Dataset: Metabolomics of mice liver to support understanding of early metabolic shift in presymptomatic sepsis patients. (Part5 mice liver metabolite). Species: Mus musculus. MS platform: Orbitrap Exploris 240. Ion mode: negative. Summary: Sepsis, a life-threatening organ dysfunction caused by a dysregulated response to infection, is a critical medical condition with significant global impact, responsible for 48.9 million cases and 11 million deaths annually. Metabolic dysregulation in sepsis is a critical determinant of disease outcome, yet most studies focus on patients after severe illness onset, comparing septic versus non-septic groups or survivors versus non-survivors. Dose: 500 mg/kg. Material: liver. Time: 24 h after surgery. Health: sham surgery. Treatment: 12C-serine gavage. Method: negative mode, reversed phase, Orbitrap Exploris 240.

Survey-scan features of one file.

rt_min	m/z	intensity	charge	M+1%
1.96	378.916	3.3e4	-	-
1.96	629.855	3.2e4	-	-
1.96	440.928	3.1e4	-	-
1.98	256.955	9.5e4	-	-
1.98	210.950	3.3e4	-	-
1.98	320.886	3.2e4	-	-
1.98	228.960	3.0e4	-	-
2.00	221.842	1.5e5	-	-
2.00	257.819	1.0e5	-	-
2.00	255.822	9.6e4	-	-
2.00	265.851	5.2e4	-	-
2.00	259.816	4.4e4	-	-
2.01	197.808	1.3e5	-	-
2.01	238.875	1.2e5	-	-
2.01	195.811	9.2e4	-	-
2.01	148.879	8.3e4	-	-
2.01	283.856	7.3e4	-	-
2.01	228.846	7.2e4	-	-
2.01	199.805	5.9e4	-	-
2.01	230.843	4.9e4	-	-
2.01	285.853	4.3e4	-	-
2.01	203.844	4.1e4	-	-
2.03	187.874	1.8e5	-	-
2.03	219.863	1.8e5	-	-
2.03	189.870	1.4e5	-	-
2.03	213.873	1.0e5	-	-
2.03	123.878	9.3e4	-	-
2.03	165.844	8.8e4	-	-
2.03	265.890	8.7e4	-	-
2.03	293.885	8.5e4	-	-
2.03	173.926	8.3e4	-	-
2.03	85.947	7.7e4	-	-
2.03	91.912	7.3e4	-	-
2.03	119.908	6.5e4	-	-
2.03	303.913	5.9e4	-	-
2.03	169.907	5.7e4	-	-
2.03	242.887	5.6e4	-	-
2.03	145.881	4.9e4	-	-
2.03	257.857	3.9e4	-	-
2.03	295.882	3.8e4	-	-
2.03	101.934	3.7e4	-	-
2.03	177.845	3.6e4	-	-
2.03	179.842	3.2e4	-	-
2.03	267.887	3.2e4	-	-
2.03	87.925	3.0e4	-	-
2.03	130.936	2.9e4	-	-
2.04	199.899	1.6e5	-	-
2.04	153.913	1.4e5	-	-
2.04	123.902	1.3e5	-	-
2.04	133.907	9.3e4	-	-
2.04	143.884	8.1e4	-	-
2.04	248.904	6.9e4	-	-
2.04	275.919	6.9e4	-	-
2.04	656.715	6.0e4	1	34
2.04	252.916	5.9e4	-	-
2.04	210.879	5.1e4	-	-
2.04	141.913	5.1e4	-	-
2.04	220.909	4.9e4	-	-
2.04	352.853	4.9e4	-	-
2.04	155.910	4.5e4	-	-
2.04	157.863	4.2e4	-	-
2.04	211.918	3.9e4	-	-
2.04	150.876	3.3e4	-	-
2.04	191.867	2.9e4	-	-
2.06	187.072	7.6e4	-	-
2.06	249.055	5.3e4	-	-
2.08	169.899	8.3e4	-	-
2.08	179.928	6.8e4	-	-
2.08	189.957	5.4e4	-	-
2.08	127.957	4.3e4	-	-
2.08	217.883	4.1e4	-	-
2.08	169.952	3.0e4	-	-
2.09	268.978	1.6e5	-	-
2.09	241.974	1.4e5	-	-
2.09	188.949	1.4e5	-	-
2.09	183.947	1.3e5	-	-
2.09	199.978	1.3e5	-	-
2.09	313.004	1.2e5	-	-
2.09	420.916	1.2e5	-	-
2.09	203.014	1.1e5	-	-
2.09	225.957	1.0e5	-	-
2.09	99.926	9.4e4	-	-
2.09	185.962	8.9e4	-	-
2.09	377.898	7.9e4	-	-
2.09	234.976	7.5e4	-	-
2.09	227.973	7.4e4	-	-
2.09	201.038	6.4e4	-	-
2.09	267.944	6.4e4	-	-
2.09	410.887	6.2e4	-	-
2.09	221.012	5.9e4	-	-
2.09	87.009	5.8e4	-	-
2.09	242.979	4.8e4	-	-
2.09	174.962	4.7e4	-	-
2.09	375.918	4.5e4	-	-
2.09	322.871	4.3e4	-	-
2.09	71.014	4.0e4	-	-
2.09	390.906	3.7e4	-	-
2.09	334.900	3.4e4	-	-
2.09	418.901	3.2e4	-	-
2.09	423.925	3.0e4	-	-
2.09	273.900	2.9e4	-	-
2.10	346.880	1.8e5	-	-
2.10	229.972	1.4e5	-	-
2.10	332.900	1.1e5	-	-
2.10	144.959	9.3e4	-	-
2.10	464.942	8.9e4	-	-
2.10	392.885	7.8e4	-	-
2.10	180.917	7.0e4	-	-
2.10	376.926	7.0e4	-	-
2.10	115.021	5.9e4	-	-
2.10	535.830	5.6e4	-	-
2.10	367.869	4.7e4	-	-
2.10	214.897	4.1e4	-	-
2.10	196.957	3.9e4	-	-
2.10	379.898	3.4e4	-	-
2.10	411.894	3.2e4	-	-
2.10	188.921	3.1e4	-	-
2.11	201.957	1.7e5	-	-
2.11	157.968	1.1e5	-	-
2.11	231.099	7.6e4	-	-
2.11	172.947	6.6e4	-	-
2.11	301.934	3.1e4	-	-
2.13	223.918	1.5e5	-	-
2.13	233.947	1.3e5	-	-
2.13	262.909	9.5e4	-	-
2.13	334.880	7.7e4	1	21
2.13	260.909	6.6e4	-	-
2.13	259.910	6.5e4	-	-
2.13	256.911	5.7e4	-	-
2.13	225.915	4.7e4	-	-
2.13	261.910	4.4e4	-	-
2.13	537.809	4.2e4	1	33
2.13	258.909	3.8e4	-	-
2.14	422.896	6.3e4	-	-
2.14	412.867	4.1e4	-	-
2.15	379.877	7.5e4	1	15
2.15	350.875	3.7e4	-	-
2.16	369.848	4.6e4	-	-
2.16	244.130	3.0e4	-	-
2.20	217.119	5.9e4	-	-
2.21	123.902	1.3e5	-	-
2.21	157.968	1.0e5	-	-
2.21	119.908	9.3e4	-	-
2.21	123.878	9.2e4	-	-
2.21	173.963	8.5e4	-	-
2.21	99.926	8.5e4	-	-
2.21	101.934	8.0e4	-	-
2.21	115.921	5.8e4	-	-
2.21	134.895	5.0e4	-	-
2.21	216.870	3.7e4	-	-
2.24	221.947	3.2e4	-	-
2.28	179.842	3.6e4	-	-
2.29	197.808	9.1e4	-	-
2.29	199.805	5.4e4	-	-
2.29	217.871	3.0e4	-	-
2.29	211.918	2.9e4	-	-
2.30	315.864	3.6e4	-	-
2.30	177.845	3.2e4	-	-
2.32	117.936	3.6e4	-	-
2.33	292.966	1.5e5	-	-
2.33	148.044	9.1e4	-	-
2.33	293.975	5.9e4	-	-
2.33	360.953	3.3e4	-	-
2.34	282.937	3.5e4	-	-
2.37	102.934	8.4e4	-	-
2.38	123.878	1.1e5	-	-
2.39	295.903	3.2e4	-	-
2.40	305.932	3.8e4	-	-
2.40	285.874	3.0e4	-	-
2.40	115.004	3.0e4	-	-
2.44	163.897	3.8e4	-	-
2.47	505.927	3.0e4	-	-
2.48	359.996	8.4e4	-	-
2.48	358.988	7.9e4	-	-
2.49	111.020	1.8e5	-	-
2.49	134.988	8.2e4	-	-
2.53	123.902	1.8e5	-	-
2.53	157.863	5.4e4	-	-
2.55	159.860	4.0e4	-	-
2.58	102.934	7.4e4	-	-
2.62	227.960	6.3e4	-	-
2.62	210.958	3.7e4	-	-
2.63	288.877	1.7e5	-	-
2.63	290.874	1.7e5	-	-
2.63	218.939	1.4e5	-	-
2.63	228.968	1.3e5	-	-
2.63	298.906	1.3e5	-	-
2.63	300.903	7.9e4	-	-
2.63	292.871	5.4e4	-	-
2.63	244.963	5.0e4	-	-
2.63	234.934	4.7e4	-	-
2.63	275.907	4.6e4	-	-
2.63	256.894	4.6e4	-	-
2.63	208.910	4.0e4	-	-
2.63	220.936	3.9e4	-	-
2.63	262.015	3.7e4	-	-
2.63	256.963	3.4e4	-	-
2.63	290.010	3.2e4	-	-
2.63	250.905	3.2e4	-	-
2.63	217.931	3.1e4	-	-
2.65	265.890	1.1e5	-	-
2.65	228.846	8.1e4	-	-
2.65	216.870	4.4e4	-	-
2.65	217.871	3.4e4	-	-
2.65	232.859	2.9e4	-	-
2.67	195.811	8.8e4	-	-
2.67	285.853	5.0e4	-	-
2.70	146.931	4.1e4	-	-
2.72	125.899	6.4e4	-	-
2.72	258.182	4.9e4	-	-
2.75	213.873	1.2e5	-	-
2.75	102.934	8.2e4	-	-
2.75	230.843	5.8e4	-	-
2.78	143.884	1.1e5	-	-
2.79	126.874	4.2e4	-	-
2.84	145.941	4.0e4	-	-
2.84	285.931	3.8e4	-	-
2.84	323.903	3.1e4	-	-
2.84	325.900	3.0e4	-	-
2.84	295.960	2.9e4	-	-
2.85	291.920	6.3e4	-	-
2.85	310.933	4.5e4	-	-
2.85	365.942	3.3e4	-	-
2.87	104.929	4.1e4	-	-
2.89	463.794	5.6e4	-	-
2.89	482.790	3.1e4	-	-
2.93	148.879	1.2e5	-	-
2.93	220.909	8.2e4	-	-
2.94	119.908	1.7e5	-	-
2.94	101.934	1.0e5	-	-
2.94	165.844	9.6e4	-	-
2.94	115.921	9.3e4	-	-
2.94	163.897	7.0e4	-	-
2.94	99.926	6.8e4	-	-
2.94	134.895	6.7e4	-	-
2.94	130.936	6.6e4	-	-
2.94	121.904	5.2e4	-	-
2.94	98.939	4.7e4	-	-
2.94	203.844	3.8e4	-	-
2.94	261.851	3.4e4	-	-
2.94	147.947	3.3e4	-	-
2.94	145.923	3.3e4	-	-
2.94	127.942	3.0e4	-	-
2.95	145.941	4.8e4	-	-
2.97	461.795	3.1e4	-	-
2.98	344.866	5.1e4	-	-
2.99	240.872	6.0e4	-	-
2.99	216.871	3.6e4	-	-
3.02	308.864	4.1e4	-	-
3.03	102.934	7.3e4	-	-
3.03	192.929	5.0e4	-	-
3.03	227.901	3.7e4	-	-
3.03	654.720	3.2e4	1	51
3.04	245.114	4.6e4	-	-
3.04	93.909	3.0e4	-	-
3.07	145.941	4.6e4	-	-
3.08	187.109	7.2e4	-	-
3.08	141.868	3.4e4	-	-
3.08	191.867	3.1e4	-	-
3.12	102.934	8.1e4	-	-
3.14	267.887	5.0e4	-	-
3.15	319.933	3.3e4	-	-
3.17	317.937	5.0e4	-	-
3.17	327.966	3.0e4	-	-
3.20	217.871	3.3e4	-	-
3.25	500.785	5.0e4	-	-
3.25	145.941	4.8e4	-	-
3.27	455.787	4.1e4	-	-
3.27	158.939	3.6e4	-	-
3.28	85.947	1.5e5	-	-
3.28	119.908	1.3e5	-	-
3.28	101.934	8.8e4	-	-
3.28	283.856	7.9e4	-	-
3.28	115.921	7.2e4	-	-
3.28	99.926	7.2e4	-	-
3.28	163.897	5.2e4	-	-
3.28	130.936	4.8e4	-	-
3.28	147.947	4.6e4	-	-
3.28	121.904	4.3e4	-	-
3.28	173.876	3.9e4	-	-
3.28	127.942	3.5e4	-	-
3.28	212.877	3.1e4	-	-
3.29	102.933	7.2e4	-	-
3.31	145.881	7.0e4	-	-
3.32	153.913	1.8e5	-	-
3.36	119.908	1.3e5	-	-
3.36	101.934	7.6e4	-	-
3.36	134.895	6.3e4	-	-
3.36	171.879	5.8e4	-	-
3.36	309.856	5.2e4	-	-
3.37	98.907	3.1e4	-	-
3.38	496.790	6.4e4	-	-
3.42	646.686	3.1e4	-	-
3.48	123.878	1.1e5	-	-
3.48	195.907	4.5e4	-	-
3.49	218.868	3.1e4	-	-
3.51	145.941	4.8e4	-	-
3.53	611.718	4.0e4	-	-
3.53	657.716	3.7e4	-	-
3.54	173.093	5.2e4	-	-
3.57	102.934	8.7e4	-	-
3.61	155.910	6.1e4	-	-
3.64	102.934	8.4e4	-	-
3.64	342.825	3.1e4	-	-
3.66	129.867	1.7e5	-	-
3.66	189.871	1.5e5	-	-
3.66	210.879	7.7e4	-	-
3.69	554.124	6.3e4	1	29
3.76	102.934	8.6e4	-	-
3.77	85.947	1.5e5	-	-
3.77	119.908	1.4e5	-	-
3.77	165.005	7.7e4	-	-
3.77	115.921	7.6e4	-	-
3.77	101.934	7.0e4	-	-
3.77	99.926	6.6e4	-	-
3.77	163.897	6.1e4	-	-
3.77	134.895	5.8e4	-	-
3.77	130.936	5.2e4	-	-
3.77	244.130	4.2e4	-	-
3.77	117.929	4.0e4	-	-
3.77	121.904	3.6e4	-	-
3.77	217.871	3.2e4	-	-
3.77	255.861	3.0e4	-	-
3.78	167.021	5.4e4	-	-
3.80	145.941	5.0e4	-	-
3.82	276.018	4.6e4	-	-
3.82	146.931	4.2e4	-	-
3.82	455.758	4.0e4	-	-
3.83	275.010	1.2e5	-	-
3.83	161.926	4.0e4	-	-
3.83	342.997	3.2e4	-	-
3.88	217.871	3.0e4	-	-
3.90	179.936	1.6e5	-	-
3.91	117.936	3.9e4	-	-
3.91	216.870	3.5e4	-	-
3.93	401.130	3.4e4	-	-
3.93	355.124	3.1e4	-	-
3.97	656.715	1.2e5	-	-
3.98	136.863	9.9e4	-	-
3.98	87.925	5.0e4	-	-
3.98	98.907	3.6e4	-	-
4.01	106.944	3.9e4	-	-
4.01	302.874	3.1e4	-	-
4.01	288.081	3.0e4	-	-
4.02	331.078	1.5e5	1	14
4.02	399.065	1.4e5	1	11
4.02	494.218	1.4e5	-	-
4.02	241.083	1.3e5	-	-
4.02	444.011	1.3e5	1	30
4.02	606.944	1.1e5	1	28
4.02	277.041	8.9e4	-	-
4.02	274.859	7.9e4	-	-
4.02	379.218	7.7e4	-	-
4.02	276.052	7.3e4	-	-
4.02	294.088	6.6e4	-	-
4.02	298.050	6.4e4	-	-
4.02	343.031	5.9e4	-	-
4.02	283.077	5.7e4	-	-
4.02	103.920	5.7e4	-	-
4.02	231.054	5.6e4	-	-
4.02	448.212	5.2e4	-	-
4.02	170.833	4.9e4	-	-
4.02	403.008	4.8e4	-	-
4.02	336.235	4.7e4	-	-
4.02	432.011	4.5e4	-	-
4.02	302.063	4.4e4	-	-
4.02	153.900	3.9e4	-	-
4.02	157.931	3.7e4	-	-
4.02	548.939	3.5e4	-	-
4.03	284.066	1.3e5	-	-
4.03	265.015	8.1e4	-	-
4.03	267.012	4.8e4	-	-
4.03	425.224	4.4e4	-	-
4.03	300.992	4.2e4	-	-
4.03	274.038	3.9e4	-	-
4.03	302.989	3.8e4	-	-
4.03	493.211	3.2e4	-	-
4.03	352.054	3.1e4	-	-
4.03	238.858	3.1e4	-	-
4.06	122.894	5.8e4	-	-
4.06	172.830	3.1e4	-	-
4.08	208.934	3.3e4	-	-
4.08	224.921	3.2e4	-	-
4.09	275.919	1.0e5	-	-
4.10	252.916	1.0e5	-	-
4.12	123.878	9.8e4	-	-
4.12	169.907	7.6e4	-	-
4.12	242.887	7.5e4	-	-
4.12	295.882	4.5e4	-	-
4.12	151.897	4.0e4	-	-
4.12	216.871	3.3e4	-	-
4.13	226.900	8.4e4	-	-
4.13	352.854	8.0e4	-	-
4.13	141.912	6.3e4	-	-
4.13	205.936	5.6e4	-	-
4.17	158.908	7.7e4	-	-
4.17	509.797	3.7e4	-	-
4.18	276.018	1.5e5	-	-
4.18	360.099	1.1e5	-	-
4.18	321.015	8.1e4	-	-
